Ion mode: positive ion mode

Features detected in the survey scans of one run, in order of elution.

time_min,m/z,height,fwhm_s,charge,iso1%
0.70,116.992,3.9e1,4,-,-
0.70,105.010,3.7e1,4,-,-
0.70,899.720,3.4e1,3,-,-
0.70,897.747,1.9e1,4,-,-
0.71,496.878,7.4e1,4,-,-
0.71,727.809,7.0e1,3,-,-
0.71,451.876,6.5e1,4,-,-
0.71,754.803,6.5e1,3,-,-
0.71,582.854,6.2e1,3,-,-
0.71,674.771,6.1e1,4,-,-
0.71,555.823,5.9e1,3,-,-
0.71,726.813,5.6e1,4,-,-
0.71,871.742,5.5e1,3,-,-
0.71,615.827,4.8e1,2,-,-
0.71,110.322,4.4e1,3,-,-
0.71,445.803,4.3e1,3,-,-
0.71,110.683,3.5e1,3,-,-
0.71,115.993,3.4e1,4,-,-
0.71,265.925,3.3e1,4,-,-
0.71,983.739,2.7e1,3,-,-
0.71,470.886,2.5e1,4,-,-
0.71,587.810,2.5e1,3,-,-
0.72,756.797,6.5e1,3,-,-
0.72,584.851,6.4e1,3,-,-
0.72,583.854,6.3e1,2,-,-
0.72,497.873,6.3e1,3,-,-
0.72,557.821,4.9e1,4,-,-
0.72,141.965,4.8e1,4,-,-
0.72,752.804,4.4e1,4,-,-
0.72,841.760,3.3e1,4,-,-
0.72,152.039,3.0e1,4,-,-
0.72,570.799,2.3e1,4,-,-
0.72,446.801,2.1e1,4,-,-
0.72,898.723,2.0e1,3,-,-
0.72,839.776,2.0e1,3,-,-
0.72,110.551,1.9e1,4,-,-
0.72,245.012,1.4e1,2,-,-
0.73,129.035,6.7e1,4,-,-
0.73,241.996,5.1e1,3,-,-
0.73,301.884,3.5e1,4,-,-
0.73,243.008,3.4e1,4,-,-
0.73,153.033,2.8e1,4,-,-
0.73,186.959,2.3e1,8,-,-
0.73,655.786,2.0e1,3,-,-
0.74,123.045,4.1e1,5,-,-
0.84,544.704,5.5e1,2,-,-
0.84,294.834,3.5e1,4,-,-
0.85,120.070,7.2e1,2,-,-
0.85,298.981,5.0e1,3,-,-
0.85,388.882,3.7e1,2,-,-
0.86,203.050,6.4e1,4,-,-
0.87,252.969,5.4e1,4,-,-
0.89,591.009,6.5e1,2,-,-
0.90,439.119,4.3e1,3,-,-
0.91,1201.143,7.1e1,5,-,-
0.91,193.067,6.6e1,3,-,-
0.91,129.059,4.3e1,2,-,-
0.92,204.084,3.9e1,4,-,-
0.92,111.048,3.4e1,2,-,-
0.92,351.053,3.3e1,3,-,-
0.92,1038.752,2.5e1,4,-,-
0.93,677.130,5.7e1,2,-,-
0.93,152.059,5.7e1,4,-,-
0.94,264.016,6.2e1,6,-,-
0.94,174.077,3.1e1,3,-,-
0.94,414.033,2.7e1,2,-,-
0.94,305.123,2.2e1,4,-,-
0.94,133.059,1.5e1,8,-,-
0.95,265.010,7.4e1,4,-,-
0.95,805.113,5.2e1,3,-,-
0.95,645.117,4.4e1,3,-,-
0.96,797.073,6.9e1,3,-,-
0.96,499.085,3.2e1,5,-,-
0.96,175.116,2.2e1,4,-,-
0.96,455.082,5.8e1,4,-,-
0.96,861.052,3.8e1,3,-,-
0.97,518.973,4.9e1,5,-,-
0.98,362.982,3.3e1,3,-,-
0.98,210.938,2.8e1,4,-,-
0.98,105.118,2.1e1,6,-,-
1.00,623.020,6.4e1,4,-,-
1.00,994.967,3.4e1,5,-,-
1.00,212.839,2.4e1,4,-,-
1.01,169.016,3.4e1,7,-,-
1.01,416.856,2.0e1,4,-,-
1.01,874.007,1.5e1,4,-,-
1.03,275.986,3.0e1,4,-,-
1.03,215.014,1.8e1,4,-,-
1.03,601.014,1.3e1,4,-,-
1.04,537.041,1.2e1,5,-,-
1.05,184.071,1.8e1,7,-,-
1.06,494.987,3.7e1,8,-,-
1.08,265.011,2.7e1,5,-,-
1.09,335.060,1.4e1,4,-,-
1.11,143.037,1.4e1,5,-,-
1.12,205.950,1.6e1,4,-,-
1.12,348.054,2.1e1,6,-,-
1.12,138.058,1.9e1,8,-,-
1.12,174.894,1.5e1,7,-,-
1.14,499.082,1.2e1,3,-,-
1.15,247.036,4.0e1,4,-,-
1.17,141.962,2.7e1,7,-,-
1.18,113.967,1.6e1,13,-,-
1.18,128.953,1.5e1,6,-,-
1.19,141.965,2.7e1,4,-,-
1.20,543.086,2.9e1,4,-,-
1.21,158.958,2.1e1,5,-,-
1.22,362.988,5.2e1,5,-,-
1.22,396.024,2.6e1,6,-,-
1.23,325.037,5.1e1,3,-,-
1.23,247.034,3.3e1,4,-,-
1.23,118.088,4.8e1,4,-,-
1.23,276.111,3.9e1,4,-,-
1.23,165.055,1.7e1,5,-,-
1.24,130.968,1.6e1,7,-,-
1.24,128.956,1.6e1,6,-,-
1.25,494.987,2.4e1,6,-,-
1.27,275.981,2.1e1,5,-,-
1.28,141.962,2.8e1,11,-,-
1.30,396.014,2.6e1,3,-,-
1.31,460.177,4.9e1,5,-,-
1.31,115.045,1.9e1,4,-,-
1.31,261.033,1.8e1,3,-,-
1.31,101.029,1.8e1,4,-,-
1.32,152.058,5.8e1,4,-,-
1.32,173.093,1.4e1,4,-,-
1.33,136.063,6.6e1,4,-,-
1.33,112.053,2.6e1,2,-,-
1.34,189.036,1.7e1,7,-,-
1.34,128.954,1.5e1,4,-,-
1.36,139.005,5.2e1,6,-,-
1.36,157.011,3.2e1,7,-,-
1.36,215.009,2.3e1,4,-,-
1.36,158.963,2.1e1,4,-,-
1.36,544.034,1.3e1,4,-,-
1.37,111.015,1.8e1,3,-,-
1.38,393.972,1.9e1,6,-,-
1.40,247.031,1.6e1,3,-,-
1.43,175.025,2.0e1,3,-,-
1.43,130.970,1.9e1,8,-,-
1.44,104.060,3.7e1,4,-,-
1.46,118.092,1.5e1,5,-,-
1.48,125.027,3.9e1,4,-,-
1.49,141.022,5.4e1,4,-,-
1.49,462.955,4.5e1,3,-,-
1.49,123.009,1.8e1,4,-,-
1.50,227.012,6.5e1,5,-,-
1.50,113.030,6.2e1,5,-,-
1.50,244.987,2.1e1,5,-,-
1.50,166.058,1.9e1,5,-,-
1.50,182.084,1.5e1,4,-,-
1.51,111.012,6.5e1,3,-,-
1.51,157.014,6.0e1,6,-,-
1.51,230.984,6.0e1,4,-,-
1.51,147.032,4.7e1,5,-,-
1.51,215.012,4.6e1,4,-,-
1.51,189.119,4.2e1,3,-,-
1.51,187.107,1.9e1,6,-,-
1.53,673.132,5.7e1,4,-,-
1.53,406.124,3.7e1,3,-,-
1.53,201.954,3.0e1,8,-,-
1.56,175.111,1.8e1,5,-,-
1.56,158.962,3.3e1,4,-,-
1.57,128.952,2.1e1,6,-,-
1.58,130.974,2.2e1,4,-,-
1.58,143.962,1.2e1,8,-,-
1.60,188.092,1.7e1,4,-,-
1.62,228.968,2.0e1,4,-,-
1.62,166.064,4.0e1,6,-,-
1.65,229.147,2.7e1,6,-,-
1.67,121.067,2.0e1,4,-,-
1.67,130.970,3.1e1,11,-,-
1.69,141.963,5.6e1,17,-,-
1.70,186.962,1.6e1,6,-,-
1.71,104.114,2.2e1,5,-,-
1.72,292.127,2.5e1,5,-,-
1.73,128.956,2.5e1,18,-,-
1.73,322.572,1.4e1,7,-,-
1.77,348.061,2.7e1,4,-,-
1.79,121.069,3.0e1,6,-,-
1.79,524.166,1.4e1,7,-,-
1.80,290.561,2.4e1,4,-,-
1.80,104.110,1.5e1,10,-,-
1.81,385.065,5.6e1,2,-,-
1.81,696.030,5.1e1,3,-,-
1.81,323.572,2.7e1,3,-,-
1.81,697.021,2.6e1,4,-,-
1.81,338.087,1.8e1,4,-,-
1.81,190.073,1.6e1,2,-,-
1.81,337.070,1.3e1,4,-,-
1.81,106.054,1.2e1,3,-,-
1.82,158.007,1.3e1,3,-,-
1.83,230.154,1.6e1,5,-,-
1.84,115.045,1.2e1,5,-,-
1.84,113.037,5.3e1,5,-,-
1.85,205.031,3.1e1,8,-,-
1.86,113.969,4.3e1,14,-,-
1.87,119.055,5.3e1,5,-,-
1.87,213.971,2.7e1,5,-,-
1.88,538.090,5.0e1,4,-,-
1.88,275.552,4.1e1,2,-,-
1.88,486.086,3.5e1,3,-,-
1.88,304.142,2.1e1,3,-,-
1.89,666.024,7.3e1,4,-,-
1.89,407.979,7.2e1,3,-,-
1.89,289.960,6.6e1,6,-,-
1.89,152.058,4.2e1,4,-,-
1.89,290.973,3.7e1,4,-,-
1.89,360.983,2.1e1,6,-,-
1.89,242.155,1.5e1,3,-,-
1.89,830.245,1.4e1,4,-,-
1.89,219.127,5.8e1,6,-,-
1.89,189.950,3.0e1,4,-,-
1.90,159.029,3.2e1,6,-,-
1.90,175.085,2.0e1,3,-,-
1.91,116.073,1.3e1,2,-,-
1.92,189.122,4.3e1,2,-,-
1.93,169.014,4.9e1,4,-,-
1.93,142.050,2.8e1,5,-,-
1.94,130.968,2.2e1,4,-,-
1.96,307.562,1.3e1,3,-,-
1.97,260.158,5.0e1,7,-,-
1.98,219.128,4.6e1,2,-,-
1.98,121.068,3.2e1,5,-,-
2.00,237.086,1.6e1,5,-,-
2.01,288.191,3.5e1,4,-,-
2.03,258.139,3.2e1,5,-,-
2.04,116.076,3.4e1,6,-,-
2.08,326.167,1.3e1,3,-,-
2.09,348.063,2.0e1,5,-,-
2.09,464.194,1.4e1,3,-,-
2.14,130.968,3.1e1,4,-,-
2.14,230.156,1.8e1,4,-,-
2.15,241.150,3.4e1,3,-,-
2.16,123.050,1.9e1,3,-,-
2.16,145.051,1.6e1,4,-,-
2.17,478.082,4.1e1,4,-,-
2.17,481.081,2.1e1,5,-,-
2.18,128.955,3.8e1,18,-,-
2.18,158.001,2.7e1,8,-,-
2.20,568.098,3.7e1,5,-,-
2.20,203.079,3.1e1,3,-,-
2.22,186.953,2.3e1,7,-,-
2.26,491.164,2.6e1,4,-,-
2.26,111.021,1.5e1,4,-,-
2.26,310.159,1.4e1,4,-,-
2.27,335.121,4.1e1,3,-,-
2.27,160.076,7.5e1,3,-,-
2.28,181.062,2.1e1,3,-,-
2.29,347.182,2.5e1,4,-,-
2.30,539.094,1.6e1,2,-,-
2.30,141.053,1.5e1,4,-,-
2.33,130.014,1.3e1,8,-,-
2.36,374.091,5.3e1,2,-,-
2.37,215.133,3.5e1,8,-,-
2.38,203.047,1.3e1,5,-,-
2.39,217.151,7.3e1,3,-,-
2.39,186.957,2.5e1,3,-,-
2.39,459.184,2.3e1,7,-,-
2.39,114.971,1.4e1,8,-,-
2.41,321.085,4.5e1,3,-,-
2.42,141.962,4.7e1,42,-,-
2.42,158.002,3.4e1,7,-,-
2.44,102.020,1.3e1,8,-,-
2.45,375.180,1.6e1,6,-,-
2.47,128.956,4.2e1,6,-,-
2.48,443.136,2.9e1,2,-,-
2.50,219.967,3.6e1,3,-,-
2.55,103.059,6.9e1,4,-,-
2.55,168.086,4.4e1,3,-,-
2.55,482.184,3.2e1,2,-,-
2.56,107.052,3.0e1,5,-,-
2.59,745.321,6.1e1,5,-,-
2.59,344.069,3.1e1,3,-,-
2.60,311.110,5.9e1,2,-,-
2.60,745.306,5.7e1,5,-,-
2.60,179.066,3.6e1,3,-,-
2.60,186.959,2.8e1,20,-,-
2.60,158.005,2.2e1,7,-,-
2.60,338.090,1.9e1,5,-,-
2.63,111.025,1.8e1,10,-,-
2.64,422.145,3.3e1,3,-,-
2.64,385.095,2.6e1,3,-,-
2.65,155.035,4.8e1,4,-,-
2.65,137.027,3.1e1,3,-,-
2.65,157.138,1.8e1,4,-,-
2.66,369.982,6.1e1,3,-,-
2.67,165.058,4.6e1,4,-,-
2.68,130.968,4.1e1,6,-,-
2.70,242.096,4.7e1,3,-,-
2.70,128.953,4.3e1,6,-,-
2.71,308.076,6.3e1,4,-,-
2.71,422.141,3.9e1,4,-,-
2.72,272.156,2.0e1,2,-,-
2.72,494.205,1.9e1,3,-,-
2.73,173.130,3.0e1,4,-,-
2.73,186.957,2.8e1,16,-,-
2.73,304.172,1.8e1,3,-,-
2.74,158.007,2.7e1,8,-,-
2.74,201.118,2.5e1,5,-,-
2.74,360.197,1.9e1,5,-,-
2.76,158.082,3.7e1,4,-,-
2.77,274.174,1.9e1,3,-,-
2.77,130.971,4.9e1,55,-,-
2.77,516.200,3.7e1,4,-,-
2.77,246.141,3.1e1,4,-,-
2.77,157.131,1.6e1,4,-,-
2.77,343.185,1.5e1,2,-,-
2.78,243.132,3.3e1,4,-,-
2.78,422.135,1.9e1,3,-,-
2.79,120.085,2.2e1,4,-,-
2.81,128.954,3.5e1,6,-,-
2.81,130.015,1.3e1,4,-,-
2.84,159.029,3.8e1,2,-,-
2.85,259.034,7.5e1,3,-,-
2.85,132.106,4.2e1,3,-,-
2.88,816.354,4.1e1,5,-,-
2.88,158.006,3.5e1,4,-,-
2.88,231.167,4.7e1,3,-,-
2.89,235.141,5.4e1,4,-,-
2.90,363.149,3.4e1,4,-,-
2.93,335.094,4.1e1,4,-,-
2.95,116.079,1.4e1,7,-,-
2.96,332.202,2.6e1,5,-,-
2.97,116.982,1.4e1,3,-,-
2.98,154.987,1.4e1,3,-,-
2.99,110.019,1.4e1,6,-,-
3.00,128.956,4.6e1,17,-,-
3.04,158.007,2.8e1,7,-,-
3.04,300.086,2.3e1,4,-,-
3.05,113.969,5.8e1,91,-,-
3.08,916.168,2.4e1,3,-,-
3.09,116.073,1.3e1,8,-,-
3.13,265.150,6.3e1,4,-,-
3.13,348.161,1.8e1,4,-,-
3.14,294.141,1.9e1,3,-,-
3.15,376.157,1.4e1,2,-,-
3.16,288.178,1.5e1,3,-,-
3.18,128.954,3.9e1,8,-,-
3.19,166.084,2.1e1,4,-,-
3.20,159.091,2.8e1,3,-,-
3.20,303.133,2.0e1,4,-,-
3.20,594.162,1.9e1,4,-,-
3.22,483.021,4.7e1,4,-,-
3.22,406.112,4.3e1,3,-,-
3.22,207.062,3.5e1,2,-,-
3.24,158.961,7.0e1,6,-,-
3.24,267.124,6.0e1,2,-,-
3.24,237.120,4.7e1,3,-,-
3.24,102.018,1.5e1,10,-,-
3.25,599.123,2.7e1,3,-,-
3.26,342.692,1.7e1,4,-,-
3.27,727.159,5.5e1,2,-,-
3.29,111.024,2.1e1,28,-,-
3.31,374.215,3.3e1,3,-,-
3.31,111.988,1.2e1,5,-,-
3.34,625.120,1.2e1,4,-,-
3.35,102.021,1.6e1,6,-,-
3.36,730.112,6.1e1,2,-,-
3.36,263.135,4.5e1,2,-,-
3.37,581.109,4.4e1,5,-,-
3.37,279.139,2.1e1,5,-,-
3.37,581.117,4.1e1,4,-,-
3.39,111.025,2.2e1,10,-,-
3.41,599.119,5.8e1,2,-,-
3.42,130.970,5.2e1,52,-,-
3.45,141.963,3.6e1,33,-,-
3.45,158.007,3.2e1,5,-,-
3.45,147.047,2.7e1,6,-,-
3.45,116.075,1.3e1,8,-,-
3.46,316.209,2.5e1,6,-,-
3.46,115.968,1.3e1,3,-,-
3.47,197.080,2.1e1,3,-,-
3.47,613.086,1.6e1,3,-,-
3.48,186.959,3.3e1,7,-,-
3.50,374.212,4.8e1,3,-,-
3.52,111.022,2.4e1,10,-,-
3.53,128.954,3.5e1,4,-,-
3.53,403.208,1.3e1,6,-,-
3.54,457.088,5.5e1,5,-,-
3.54,163.098,4.1e1,3,-,-
3.55,363.086,5.2e1,3,-,-
3.55,117.095,4.1e1,2,-,-
3.55,743.146,3.1e1,4,-,-
3.55,102.012,1.3e1,5,-,-
3.56,279.125,6.5e1,3,-,-
3.57,279.133,6.4e1,4,-,-
3.57,111.989,1.4e1,8,-,-
3.59,612.080,3.3e1,4,-,-
3.59,695.031,6.5e1,4,-,-
3.59,615.099,2.9e1,5,-,-
3.59,436.156,2.8e1,5,-,-
3.59,645.083,2.0e1,4,-,-
3.60,603.088,6.4e1,5,-,-
3.60,607.560,6.1e1,3,-,-
3.60,1163.208,5.5e1,2,-,-
3.60,1214.110,5.4e1,4,-,-
3.60,634.026,4.7e1,3,-,-
3.61,635.018,4.1e1,3,-,-
3.61,338.532,2.4e1,4,-,-
